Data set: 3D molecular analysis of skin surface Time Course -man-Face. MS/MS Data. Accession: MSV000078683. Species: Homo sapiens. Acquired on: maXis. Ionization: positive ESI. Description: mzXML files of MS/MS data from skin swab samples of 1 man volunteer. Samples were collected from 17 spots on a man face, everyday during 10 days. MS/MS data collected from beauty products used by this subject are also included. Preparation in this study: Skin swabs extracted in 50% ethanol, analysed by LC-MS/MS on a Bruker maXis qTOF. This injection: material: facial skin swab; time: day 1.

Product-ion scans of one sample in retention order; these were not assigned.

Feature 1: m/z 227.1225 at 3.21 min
109.102  604 / 111.084  483 /
143.143  428 / 143.992  341 /
145.935  396 / 146.140  308 /
146.954  374 / 149.100  406 /
151.111  967 / 158.969  330 /
163.992  483 / 164.170  363 /
169.038  253 / 169.126  417 /
173.136  461 / 179.110  264 /
180.059  396 / 182.947  439 /
186.920  220 / 196.133  505 /
200.142  330 / 200.190  330 /
207.145  604 / 209.157  802 /
210.190  604 / 215.101  494 /
225.092  319 / 227.124  1000

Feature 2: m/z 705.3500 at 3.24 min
98.064  583 / 193.098  437 /
215.139  427 / 351.137  521 /
353.135  458 / 393.190  437 /
418.234  510 / 442.220  458 /
507.909  552 / 524.080  427 /
530.318  656 / 536.745  594 /
558.743  489 / 598.779  448 /
625.745  458 / 635.315  479 /
641.803  750 / 644.236  448 /
648.821  573 / 649.876  479 /
663.395  437 / 670.287  552 /
691.052  1000 / 701.380  562 /
701.755  521 / 702.030  437 /
702.103  437 / 703.398  531

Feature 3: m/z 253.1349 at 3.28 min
155.056  491 / 159.067  727 /
175.184  345 / 193.001  746 /
211.022  891 / 211.096  545 /
215.065  691 / 218.120  800 /
219.221  1000 / 233.129  255 /
233.186  655 / 237.215  763

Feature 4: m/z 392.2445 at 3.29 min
120.079  460 / 130.058  506 /
144.078  517 / 157.087  506 /
160.130  448 / 161.086  759 /
170.062  1000 / 178.088  425 /
191.123  471 / 202.120  506 /
211.097  448 / 227.178  885 /
228.177  529 / 233.162  425 /
262.164  471 / 267.035  494 /
279.151  540 / 300.150  644 /
326.256  517 / 331.182  471 /
333.166  414 / 334.664  598 /
337.137  460 / 352.223  563 /
357.159  414 / 370.874  586 /
385.211  621 / 390.253  517

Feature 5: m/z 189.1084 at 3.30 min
97.107  292 / 98.104  267 /
107.086  164 / 114.930  92 /
125.094  451 / 125.117  77 /
126.103  236 / 132.108  210 /
132.993  169 / 134.104  241 /
144.111  302 / 153.086  400 /
163.935  174 / 165.950  128 /
166.073  169 / 167.054  251 /
167.981  200 / 170.145  56 /
171.102  1000 / 172.107  487 /
172.204  108 / 173.112  144

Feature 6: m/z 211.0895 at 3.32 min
78.018  324 / 104.976  648 /
132.031  718 / 133.984  620 /
150.830  605 / 152.155  634 /
163.073  591 / 167.067  662 /
167.108  1000 / 168.110  479 /
169.079  718 / 177.054  563 /
177.131  535 / 179.211  577 /
185.115  521 / 189.131  704 /
192.107  676 / 192.192  408 /
193.157  169 / 194.170  479 /
195.999  648 / 208.986  563 /
209.072  620 / 209.224  549

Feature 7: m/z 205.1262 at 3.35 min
121.107  1000 / 121.122  421 /
147.082  632 / 150.916  579 /
168.110  193 / 176.970  456 /
177.091  456 / 178.122  597 /
179.129  719 / 187.065  737 /
187.084  790 / 189.106  702 /
200.827  930

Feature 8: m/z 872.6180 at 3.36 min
112.086  636 / 117.056  606 /
142.071  667 / 169.136  712 /
198.128  576 / 240.137  621 /
253.176  652 / 273.076  682 /
300.186  652 / 310.164  621 /
315.137  652 / 362.934  697 /
375.145  606 / 444.210  606 /
448.162  727 / 457.926  591 /
621.243  742 / 633.806  576 /
638.817  682 / 734.339  773 /
777.875  652 / 779.491  667 /
826.150  773 / 852.599  757 /
857.178  667 / 870.721  742 /
870.962  803 / 872.625  1000

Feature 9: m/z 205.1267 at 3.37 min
113.965  217 / 131.084  287 /
142.965  217 / 143.998  465 /
147.982  229 / 149.073  319 /
149.100  331 / 149.820  217 /
150.134  267 / 158.954  210 /
163.070  331 / 164.104  408 /
167.046  312 / 168.054  242 /
171.068  325 / 175.970  121 /
178.124  1000 / 179.035  248 /
179.123  299 / 180.966  197 /
184.077  338 / 186.950  159 /
187.046  280 / 187.079  223 /
188.076  140 / 203.064  204

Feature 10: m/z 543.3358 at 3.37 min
122.029  251 / 157.134  420 /
160.098  233 / 181.143  247 /
228.134  342 / 229.117  416 /
230.124  233 / 246.154  562 /
247.147  228 / 298.213  416 /
335.153  228 / 343.213  260 /
359.230  1000 / 360.228  269 /
392.129  237 / 412.259  416 /
413.254  311 / 456.140  265 /
487.091  224 / 512.094  233 /
513.117  237 / 515.283  228 /
517.934  333 / 526.324  333 /
527.252  256 / 538.475  311 /
539.455  265 / 541.789  265

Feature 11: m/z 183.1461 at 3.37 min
79.878  298 / 98.989  174 /
127.019  366 / 141.950  261 /
156.137  1000 / 157.133  255 /
159.972  230 / 161.974  255 /
167.044  242 / 167.070  205 /
181.036  298 / 181.057  478 /
181.116  317 / 183.150  633

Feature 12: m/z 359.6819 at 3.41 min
106.051  234 / 120.077  378 /
132.106  342 / 162.073  252 /
172.004  351 / 175.074  406 /
195.106  306 / 199.183  1000 /
200.182  441 / 202.098  414 /
206.173  459 / 227.172  360 /
227.191  387 / 232.076  306 /
254.073  369 / 260.143  414 /
272.064  459 / 290.687  496 /
297.183  342 / 297.262  315 /
298.214  414 / 311.199  324 /
319.928  514 / 323.179  297 /
328.089  432 / 339.268  288 /
340.218  423 / 344.150  306

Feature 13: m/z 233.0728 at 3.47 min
110.073  807 / 115.082  719 /
118.042  614 / 124.985  947 /
125.844  877 / 134.829  509 /
139.075  421 / 146.041  1000 /
152.055  667 / 160.065  684 /
168.927  702 / 169.219  123 /
170.969  789 / 176.988  964 /
185.118  772 / 188.021  789 /
191.088  1000 / 192.209  386 /
197.113  544 / 197.152  702 /
203.078  368 / 208.000  877 /
213.051  667 / 224.949  964 /
225.026  175 / 225.128  860 /
231.119  877

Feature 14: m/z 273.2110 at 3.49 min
130.947  484 / 149.061  473 /
160.136  1000 / 178.115  430 /
188.242  65 / 193.234  65 /
198.134  355 / 199.180  677 /
201.016  301 / 205.132  667 /
205.154  215 / 227.179  527 /
254.111  344 / 255.092  355 /
256.009  161 / 256.302  129 /
270.196  624 / 273.213  387

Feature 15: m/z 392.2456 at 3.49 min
120.082  433 / 132.984  300 /
145.107  317 / 156.198  308 /
157.098  283 / 171.107  475 /
178.089  292 / 205.114  417 /
208.123  292 / 209.202  425 /
219.145  392 / 229.735  350 /
233.163  1000 / 239.151  433 /
245.087  367 / 245.181  742 /
261.159  558 / 262.163  292 /
279.174  300 / 291.189  425 /
304.185  317 / 320.184  342 /
331.224  475 / 334.923  367 /
341.165  358 / 350.179  308 /
362.240  483 / 392.243  400

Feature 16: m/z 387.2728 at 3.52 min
103.055  333 / 138.086  272 /
174.172  333 / 179.067  294 /
182.084  150 / 191.039  322 /
197.118  211 / 197.155  139 /
200.150  189 / 201.120  183 /
205.131  1000 / 206.140  172 /
216.074  217 / 227.229  261 /
228.138  478 / 229.111  156 /
251.015  161 / 259.110  194 /
263.098  150 / 287.928  178 /
305.214  167 / 306.171  217 /
326.188  167 / 327.037  256 /
341.202  233 / 344.194  150 /
370.032  161 / 385.293  156

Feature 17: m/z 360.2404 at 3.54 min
102.092  353 / 108.022  345 /
143.086  324 / 151.114  432 /
159.069  374 / 160.133  1000 /
171.099  295 / 171.148  417 /
172.152  273 / 173.130  425 /
174.128  302 / 187.059  281 /
199.138  540 / 199.174  489 /
201.117  317 / 215.177  309 /
227.169  288 / 228.166  281 /
247.167  496 / 251.138  259 /
255.217  302 / 263.143  288 /
283.065  252 / 294.022  417 /
316.152  331 / 326.235  288 /
341.133  288 / 358.255  345

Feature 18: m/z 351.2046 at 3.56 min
121.113  825 / 178.121  476 /
205.984  270 / 219.127  682 /
223.007  746 / 235.115  651 /
236.046  365 / 265.091  698 /
281.053  952 / 293.132  794 /
293.998  476 / 294.145  286 /
312.180  476 / 317.108  571 /
333.312  603 / 336.192  762 /
336.258  159 / 349.114  1000 /
349.194  651 / 349.342  190

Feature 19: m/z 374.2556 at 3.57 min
112.091  320 / 120.088  424 /
160.131  552 / 170.114  384 /
187.142  368 / 196.105  232 /
213.161  280 / 215.140  1000 /
216.979  112 / 217.143  240 /
219.059  160 / 221.073  120 /
230.992  272 / 259.819  120 /
261.191  808 / 273.214  256 /
283.062  240 / 287.148  232 /
299.180  312 / 301.142  280 /
304.939  144 / 309.107  336 /
327.124  368 / 329.251  208 /
331.204  248 / 333.671  472 /
356.262  208 / 357.194  264

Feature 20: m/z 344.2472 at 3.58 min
134.106  126 / 135.845  206 /
137.019  126 / 140.043  151 /
149.093  198 / 157.136  206 /
160.135  1000 / 161.140  202 /
163.081  151 / 166.119  202 /
183.098  139 / 185.132  399 /
206.102  219 / 221.112  130 /
231.167  202 / 273.112  223 /
273.211  172 / 286.060  156 /
293.203  134 / 298.245  181 /
300.104  231 / 301.056  130 /
303.048  168 / 305.159  126 /
307.189  147 / 325.204  168 /
329.128  181 / 342.203  177

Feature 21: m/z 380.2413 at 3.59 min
120.080  649 / 126.054  649 /
132.097  667 / 148.937  562 /
155.004  175 / 191.140  368 /
203.090  1000 / 225.116  720 /
241.796  88 / 261.319  860 /
265.162  158 / 285.048  544 /
296.196  790 / 304.033  158 /
311.182  720 / 313.209  790 /
321.204  614 / 324.200  965 /
337.196  737 / 337.913  579 /
341.114  895 / 341.250  228 /
345.133  597 / 363.166  456 /
365.106  298 / 366.103  544

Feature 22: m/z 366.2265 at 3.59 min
133.023  1000 / 152.060  811 /
160.042  500 / 164.949  759 /
174.792  983 / 194.082  793 /
202.124  604 / 223.858  483 /
248.904  638 / 251.125  535 /
252.041  638 / 252.117  879 /
252.139  793 / 256.095  586 /
285.976  655 / 299.040  466 /
309.173  983 / 312.021  466 /
313.176  569 / 321.921  466 /
333.185  604 / 347.184  483 /
348.108  707 / 349.126  896 /
349.201  811 / 351.227  621 /
364.190  845 / 364.692  621

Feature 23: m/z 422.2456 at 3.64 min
103.053  419 / 145.071  743 /
147.121  514 / 149.090  595 /
150.069  487 / 159.100  648 /
172.074  581 / 173.065  459 /
178.091  500 / 192.099  689 /
193.038  446 / 194.120  959 /
196.111  716 / 220.130  446 /
233.123  527 / 235.139  541 /
263.121  716 / 267.175  459 /
277.149  838 / 284.876  648 /
299.869  432 / 320.017  432 /
338.110  541 / 360.172  473 /
382.186  635 / 420.235  1000 /
420.341  595 / 422.249  459

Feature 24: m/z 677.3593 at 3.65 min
120.084  615 / 153.100  573 /
202.084  562 / 313.095  1000 /
387.923  521 / 475.295  500 /
501.792  573 / 586.825  646 /
587.563  625 / 595.434  646 /
602.980  583 / 630.329  552 /
640.760  604 / 644.534  594 /
666.213  510 / 666.439  729 /
667.117  521 / 667.375  594 /
667.930  521 / 668.311  656 /
671.948  594 / 672.092  583 /
672.170  667 / 673.858  604 /
674.592  656 / 674.648  625 /
674.872  635 / 675.354  750

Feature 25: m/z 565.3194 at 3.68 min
138.088  381 / 181.046  398 /
182.063  407 / 193.068  415 /
233.169  365 / 260.114  432 /
261.120  415 / 285.031  347 /
294.148  432 / 311.137  390 /
313.112  365 / 325.154  398 /
359.149  407 / 362.165  347 /
388.229  365 / 438.141  432 /
471.290  517 / 478.907  424 /
497.726  398 / 500.260  398 /
506.046  398 / 509.158  407 /
521.978  441 / 547.268  424 /
562.490  483 / 562.646  424 /
562.924  534 / 565.324  1000

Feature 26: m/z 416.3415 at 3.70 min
101.011  860 / 115.052  797 /
145.067  828 / 145.100  750 /
155.076  578 / 184.120  875 /
185.124  719 / 186.108  750 /
190.063  625 / 192.071  610 /
202.010  610 / 223.126  641 /
235.102  594 / 240.989  610 /
249.149  735 / 254.184  625 /
261.175  641 / 267.097  610 /
273.099  594 / 273.211  657 /
279.111  735 / 297.180  782 /
301.173  703 / 365.190  610 /
379.258  610 / 380.150  688 /
398.258  610 / 403.322  1000

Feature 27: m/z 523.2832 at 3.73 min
104.054  253 / 107.049  241 /
121.089  541 / 123.115  271 /
147.841  235 / 205.048  224 /
214.162  318 / 233.172  241 /
253.183  235 / 263.144  1000 /
264.136  224 / 267.149  288 /
303.131  241 / 315.200  271 /
322.189  335 / 390.212  306 /
392.202  371 / 432.278  341 /
437.251  259 / 448.276  229 /
470.754  259 / 474.987  247 /
486.933  306 / 500.504  365 /
508.888  282 / 515.685  318 /
520.292  265 / 523.277  276

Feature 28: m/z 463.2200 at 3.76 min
107.048  1000 / 131.045  405 /
131.106  446 / 133.106  331 /
148.986  339 / 187.119  306 /
195.081  355 / 211.094  289 /
215.101  388 / 228.139  355 /
229.277  298 / 253.097  455 /
253.750  339 / 283.172  331 /
284.174  628 / 297.183  405 /
301.118  604 / 307.161  611 /
307.175  611 / 309.156  322 /
319.174  372 / 338.092  421 /
387.206  289 / 391.189  281 /
409.202  347 / 444.273  298 /
457.761  397 / 461.212  372

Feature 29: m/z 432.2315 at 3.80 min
139.110  277 / 150.945  232 /
151.110  503 / 152.114  260 /
155.103  475 / 169.142  254 /
208.127  249 / 213.089  282 /
213.176  305 / 223.126  220 /
245.144  333 / 246.132  215 /
252.287  226 / 275.198  220 /
286.111  254 / 293.213  1000 /
294.211  243 / 307.169  769 /
308.229  232 / 337.061  243 /
349.179  237 / 381.191  220 /
386.240  220 / 390.193  226 /
407.325  237 / 416.023  294 /
430.332  237 / 432.232  627

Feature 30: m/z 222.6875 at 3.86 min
90.875  784 / 130.087  706 /
147.107  765 / 163.114  1000 /
174.025  98 / 200.968  706 /
208.880  510

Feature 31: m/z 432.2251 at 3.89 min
95.051  343 / 114.134  490 /
138.130  431 / 139.112  755 /
140.109  343 / 147.044  441 /
147.989  382 / 173.116  1000 /
173.136  392 / 210.147  392 /
223.135  382 / 249.152  373 /
272.159  490 / 272.192  480 /
277.156  392 / 293.221  579 /
294.203  412 / 294.230  353 /
311.219  441 / 314.258  343 /
331.208  363 / 340.891  333 /
349.175  441 / 359.247  343 /
363.671  490 / 367.106  363 /
393.719  382 / 432.225  745

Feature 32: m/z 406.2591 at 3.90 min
112.114  249 / 117.080  271 /
120.082  271 / 160.146  254 /
185.169  282 / 185.189  249 /
193.882  298 / 194.122  497 /
213.164  298 / 217.139  420 /
245.131  1000 / 246.133  437 /
247.139  293 / 263.134  282 /
266.093  304 / 273.191  315 /
291.173  448 / 299.198  243 /
309.156  304 / 323.169  227 /
329.125  227 / 357.232  271 /
386.240  304 / 389.226  232 /
395.724  309 / 404.210  232 /
404.243  359 / 404.272  315

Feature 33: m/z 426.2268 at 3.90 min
123.049  691 / 151.036  600 /
180.140  527 / 182.092  1000 /
194.114  927 / 204.955  727 /
210.147  581 / 237.109  836 /
246.242  927 / 261.133  564 /
275.132  618 / 276.958  273 /
281.063  382 / 299.198  655 /
309.121  564 / 329.103  600 /
341.177  618 / 342.944  291 /
351.903  618 / 367.239  527 /
387.121  818 / 395.807  746 /
401.262  527 / 407.211  672 /
408.241  763 / 423.235  564 /
424.198  891 / 424.268  545

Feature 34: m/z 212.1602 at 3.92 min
109.100  473 / 117.039  688 /
128.021  495 / 135.083  161 /
173.026  581 / 183.160  409 /
193.063  430 / 194.154  1000 /
212.163  484

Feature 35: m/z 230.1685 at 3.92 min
117.947  170 / 129.018  190 /
149.131  320 / 150.137  183 /
157.969  203 / 159.969  170 /
162.058  78 / 166.153  59 /
169.018  150 / 174.934  242 /
184.163  157 / 188.931  242 /
194.156  307 / 196.144  320 /
208.931  235 / 212.165  1000 /
213.051  170 / 213.169  222 /
215.139  268 / 221.103  327 /
228.199  248

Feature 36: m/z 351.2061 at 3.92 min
131.088  667 / 195.100  772 /
196.167  491 / 209.190  1000 /
211.129  842 / 239.163  755 /
277.779  877 / 280.016  474 /
303.107  649 / 313.200  614 /
317.207  614 / 331.139  772 /
333.210  667 / 348.335  790 /
349.148  632 / 349.199  1000

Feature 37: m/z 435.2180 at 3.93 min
123.073  424 / 136.080  505 /
155.990  576 / 160.138  616 /
163.081  354 / 173.123  455 /
198.095  414 / 199.037  414 /
215.069  455 / 229.087  434 /
242.167  354 / 249.155  364 /
252.044  444 / 261.145  364 /
263.130  364 / 277.153  404 /
278.154  414 / 279.051  434 /
298.021  424 / 369.145  495 /
390.157  515 / 393.218  495 /
398.234  364 / 414.226  374 /
432.236  1000 / 432.282  414 /
433.061  374 / 433.244  545

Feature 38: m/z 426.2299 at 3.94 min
103.060  850 / 111.077  817 /
124.048  667 / 146.060  484 /
153.048  817 / 169.074  850 /
205.100  700 / 218.118  700 /
238.124  717 / 239.126  684 /
249.274  217 / 263.134  750 /
275.125  384 / 281.216  800 /
287.131  500 / 289.189  600 /
329.099  550 / 329.168  684 /
355.995  767 / 369.213  350 /
379.223  250 / 383.226  384 /
406.221  584 / 407.208  567 /
421.166  467 / 423.882  384 /
424.270  1000

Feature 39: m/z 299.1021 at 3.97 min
113.132  274 / 173.154  185 /
181.122  212 / 222.232  68 /
233.099  363 / 237.069  308 /
238.124  247 / 241.824  130 /
245.134  226 / 257.249  219 /
259.162  212 / 264.197  205 /
268.974  315 / 271.070  288 /
280.266  253 / 283.213  267 /
297.166  562 / 299.105  1000

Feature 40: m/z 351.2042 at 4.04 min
128.080  776 / 164.916  569 /
176.126  500 / 209.084  1000 /
225.158  656 / 249.161  845 /
255.134  483 / 257.185  604 /
263.163  310 / 263.812  983 /
288.993  724 / 292.039  604 /
295.197  397 / 304.186  724 /
311.094  673 / 318.172  673 /
332.135  707 / 333.197  707 /
335.200  586 / 344.209  604 /
345.988  207 / 349.202  586

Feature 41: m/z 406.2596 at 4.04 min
111.084  476 / 115.869  409 /
117.069  457 / 120.086  733 /
160.134  848 / 199.085  524 /
211.051  505 / 217.105  371 /
217.211  543 / 219.153  819 /
220.155  428 / 227.124  467 /
245.158  505 / 247.143  1000 /
248.154  448 / 251.163  381 /
300.104  371 / 307.185  457 /
314.071  533 / 325.233  362 /
352.119  647 / 359.100  495 /
360.232  467 / 373.213  400 /
373.290  381 / 387.116  467 /
387.227  428 / 388.206  409

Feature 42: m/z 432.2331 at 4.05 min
81.084  154 / 95.086  140 /
150.130  164 / 153.112  178 /
162.946  157 / 163.038  164 /
163.109  150 / 173.023  140 /
174.111  175 / 184.120  182 /
228.091  196 / 240.107  227 /
256.181  140 / 279.158  164 /
304.125  196 / 311.225  196 /
312.207  168 / 321.782  133 /
335.186  192 / 359.160  126 /
384.212  196 / 412.223  227 /
413.234  147 / 414.221  294 /
415.222  175 / 430.183  136 /
430.228  157 / 432.239  1000

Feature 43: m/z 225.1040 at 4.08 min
97.964  750 / 107.087  846 /
110.108  981 / 141.958  769 /
172.019  750 / 183.103  692 /
200.979  615 / 205.168  769 /
207.983  519 / 210.078  1000 /
223.125  615

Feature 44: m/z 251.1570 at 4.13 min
85.878  655 / 95.084  820 /
109.071  852 / 115.838  607 /
130.931  672 / 132.984  787 /
147.116  525 / 158.959  754 /
173.133  492 / 174.103  607 /
188.991  1000 / 193.101  721 /
209.121  492 / 226.971  607 /
235.954  557 / 249.070  721 /
249.149  770

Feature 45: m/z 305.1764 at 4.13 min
123.028  326 / 210.805  36 /
221.114  232 / 223.042  217 /
226.165  239 / 234.815  188 /
238.078  326 / 238.904  210 /
243.296  196 / 245.151  1000 /
245.184  225 / 245.240  87 /
245.819  167 / 245.914  181 /
246.157  341 / 246.254  65 /
247.160  355 / 257.124  217 /
258.028  370 / 258.934  36 /
264.087  87 / 276.130  196 /
283.139  370 / 285.925  152 /
286.282  145 / 303.031  326

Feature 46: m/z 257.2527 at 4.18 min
95.097  730 / 117.891  683 /
123.121  730 / 157.128  746 /
163.157  587 / 212.203  1000 /
213.206  810 / 219.794  159 /
232.024  460 / 255.112  206

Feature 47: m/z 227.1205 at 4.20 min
115.963  902 / 139.115  197 /
143.995  607 / 146.066  1000 /
177.805  82 / 184.942  459 /
185.023  804 / 186.966  639 /
188.925  475 / 189.046  164 /
189.191  328 / 191.848  590 /
207.169  639 / 207.989  525 /
209.159  558 / 216.932  295

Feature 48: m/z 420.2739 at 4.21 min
94.859  289 / 120.084  555 /
157.095  289 / 160.132  680 /
161.137  344 / 165.128  273 /
169.126  273 / 193.060  383 /
231.120  1000 / 233.163  305 /
237.090  273 / 237.176  266 /
255.150  312 / 258.163  336 /
261.159  961 / 285.175  352 /
286.134  289 / 306.878  305 /
307.154  375 / 307.212  336 /
309.047  297 / 310.200  383 /
392.705  523 / 394.976  383 /
401.213  328 / 403.238  375 /
418.768  430 / 420.278  273

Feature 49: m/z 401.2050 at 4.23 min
125.101  1000 / 141.105  593 /
143.101  441 / 157.080  814 /
209.116  593 / 221.124  661 /
225.110  661 / 227.121  610 /
252.139  492 / 299.033  424 /
321.240  339 / 336.141  203 /
342.182  593 / 348.257  169 /
383.156  424 / 383.207  424 /
383.250  610 / 384.248  593 /
387.297  644 / 399.252  441

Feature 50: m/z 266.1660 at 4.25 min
119.083  963 / 159.944  400 /
177.837  854 / 194.104  673 /
207.126  636 / 209.113  582 /
227.962  636 / 246.169  746 /
247.201  673 / 249.186  1000 /
256.978  527 / 257.102  963

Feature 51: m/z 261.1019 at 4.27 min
105.074  852 / 106.010  639 /
127.836  656 / 152.082  541 /
162.002  869 / 179.107  639 /
201.146  426 / 214.171  639 /
215.124  328 / 240.103  213 /
244.238  1000 / 245.154  410 /
254.172  508 / 259.222  656
